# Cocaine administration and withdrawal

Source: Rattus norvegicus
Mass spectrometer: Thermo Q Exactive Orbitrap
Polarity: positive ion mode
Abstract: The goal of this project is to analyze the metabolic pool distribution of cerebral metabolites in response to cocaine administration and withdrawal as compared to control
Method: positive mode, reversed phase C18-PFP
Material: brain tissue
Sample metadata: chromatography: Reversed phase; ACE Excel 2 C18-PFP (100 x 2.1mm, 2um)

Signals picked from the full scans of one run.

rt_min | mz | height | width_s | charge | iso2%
2.51 | 143.2 | 3.1e4 | 28 | - | -
2.51 | 330.1 | 2.7e4 | 14 | - | -
2.51 | 983.7 | 4.1e4 | 2 | - | -
2.51 | 213.9 | 2.9e4 | 3 | - | -
2.52 | 301.0 | 6.4e4 | 2 | - | -
2.53 | 361.0 | 1.2e5 | 3 | 1 | -
2.53 | 414.1 | 9.5e4 | 3 | - | -
2.53 | 448.9 | 9.1e4 | 2 | - | -
2.53 | 531.4 | 7.4e4 | 2 | - | -
2.53 | 442.5 | 6.6e4 | 3 | - | -
2.53 | 366.1 | 6.6e4 | 2 | - | -
2.53 | 192.2 | 6.3e4 | 2 | - | -
2.53 | 249.2 | 6.0e4 | 3 | - | -
2.53 | 390.1 | 5.8e4 | 3 | - | -
2.53 | 272.1 | 4.4e4 | 2 | - | -
2.53 | 736.5 | 4.2e4 | 3 | - | -
2.53 | 431.7 | 4.0e4 | 2 | - | -
2.53 | 662.8 | 4.0e4 | 3 | - | -
2.53 | 797.2 | 3.5e4 | 3 | 1 | -
2.53 | 517.1 | 3.3e4 | 3 | - | -
2.53 | 594.1 | 3.2e4 | 5 | - | -
2.53 | 637.0 | 3.2e4 | 2 | 1 | -
2.53 | 381.1 | 3.2e4 | 3 | - | -
2.53 | 448.1 | 1.1e5 | 2 | - | -
2.53 | 363.3 | 1.1e5 | 1 | - | -
2.53 | 557.8 | 9.6e4 | 2 | - | -
2.53 | 439.2 | 6.6e4 | 3 | - | -
2.53 | 356.0 | 6.4e4 | 2 | - | -
2.53 | 572.2 | 6.1e4 | 4 | - | -
2.53 | 558.8 | 5.7e4 | 2 | - | -
2.53 | 648.3 | 5.1e4 | 3 | - | -
2.53 | 556.6 | 4.9e4 | 3 | - | -
2.53 | 285.9 | 4.9e4 | 3 | - | -
2.53 | 581.6 | 4.6e4 | 3 | - | -
2.53 | 254.1 | 4.4e4 | 2 | - | -
2.53 | 258.1 | 3.9e4 | 3 | - | -
2.53 | 533.3 | 3.9e4 | 3 | 1 | -
2.53 | 451.9 | 3.7e4 | 5 | - | -
2.53 | 229.2 | 3.6e4 | 3 | - | -
2.53 | 706.8 | 3.4e4 | 5 | 1 | -
2.53 | 593.6 | 3.4e4 | 4 | 1 | -
2.53 | 452.9 | 2.8e4 | 4 | - | -
2.53 | 380.5 | 2.8e4 | 2 | - | -
2.54 | 586.0 | 8.0e4 | 2 | - | -
2.54 | 572.8 | 7.2e4 | 2 | - | -
2.54 | 582.8 | 7.1e4 | 2 | - | -
2.54 | 577.9 | 6.1e4 | 5 | 1 | -
2.54 | 442.2 | 5.9e4 | 3 | 1 | -
2.54 | 586.9 | 5.5e4 | 2 | - | -
2.54 | 446.0 | 5.4e4 | 6 | - | -
2.54 | 376.1 | 4.7e4 | 2 | 1 | -
2.54 | 374.1 | 4.6e4 | 3 | - | -
2.54 | 367.1 | 4.5e4 | 3 | - | -
2.54 | 441.3 | 4.3e4 | 3 | - | -
2.54 | 580.7 | 4.1e4 | 3 | - | -
2.54 | 543.9 | 2.8e4 | 4 | - | -
2.54 | 388.3 | 2.8e4 | 3 | - | -
2.54 | 570.6 | 2.7e4 | 6 | - | -
2.55 | 596.4 | 1.1e5 | 3 | - | -
2.55 | 167.2 | 8.3e4 | 3 | - | -
2.55 | 536.7 | 8.3e4 | 2 | - | -
2.55 | 575.9 | 7.2e4 | 2 | - | -
2.55 | 601.6 | 7.0e4 | 2 | - | -
2.55 | 723.9 | 5.9e4 | 2 | - | -
2.55 | 582.1 | 5.5e4 | 3 | - | -
2.55 | 643.5 | 5.4e4 | 2 | - | -
2.55 | 583.8 | 5.0e4 | 5 | - | -
2.55 | 564.8 | 4.3e4 | 3 | - | -
2.55 | 559.8 | 4.2e4 | 2 | - | -
2.55 | 630.2 | 3.8e4 | 4 | - | -
2.55 | 406.1 | 3.4e4 | 3 | - | -
2.55 | 83.0 | 3.3e4 | 5 | - | -
2.55 | 727.1 | 3.2e4 | 3 | - | -
2.55 | 626.2 | 3.2e4 | 5 | - | -
2.55 | 544.7 | 3.0e4 | 3 | - | -
2.55 | 726.2 | 2.9e4 | 4 | - | -
2.55 | 265.3 | 2.8e4 | 3 | - | -
2.56 | 589.9 | 6.6e4 | 2 | - | -
2.56 | 274.1 | 5.8e4 | 3 | 1 | -
2.56 | 110.2 | 5.7e4 | 3 | - | -
2.56 | 600.7 | 4.9e4 | 2 | - | -
2.56 | 245.0 | 4.8e4 | 4 | - | -
2.56 | 588.9 | 4.8e4 | 4 | - | -
2.56 | 545.3 | 4.7e4 | 6 | - | -
2.56 | 602.6 | 4.5e4 | 3 | - | -
2.56 | 778.0 | 4.5e4 | 2 | 1 | -
2.56 | 384.2 | 4.4e4 | 3 | - | -
2.56 | 774.6 | 4.4e4 | 4 | 1 | -
2.56 | 657.2 | 4.0e4 | 7 | - | -
2.56 | 713.3 | 3.4e4 | 5 | - | -
2.56 | 603.2 | 2.9e4 | 3 | - | -
2.56 | 728.0 | 2.9e4 | 4 | - | -
2.56 | 591.3 | 1.0e5 | 4 | - | -
2.56 | 444.9 | 8.5e4 | 4 | - | -
2.56 | 384.7 | 8.4e4 | 3 | - | -
2.56 | 367.6 | 8.0e4 | 3 | - | -
2.56 | 316.0 | 8.0e4 | 3 | - | -
2.56 | 444.1 | 5.9e4 | 5 | - | -
2.56 | 667.5 | 4.0e4 | 2 | - | -
2.56 | 790.3 | 3.8e4 | 3 | 1 | -
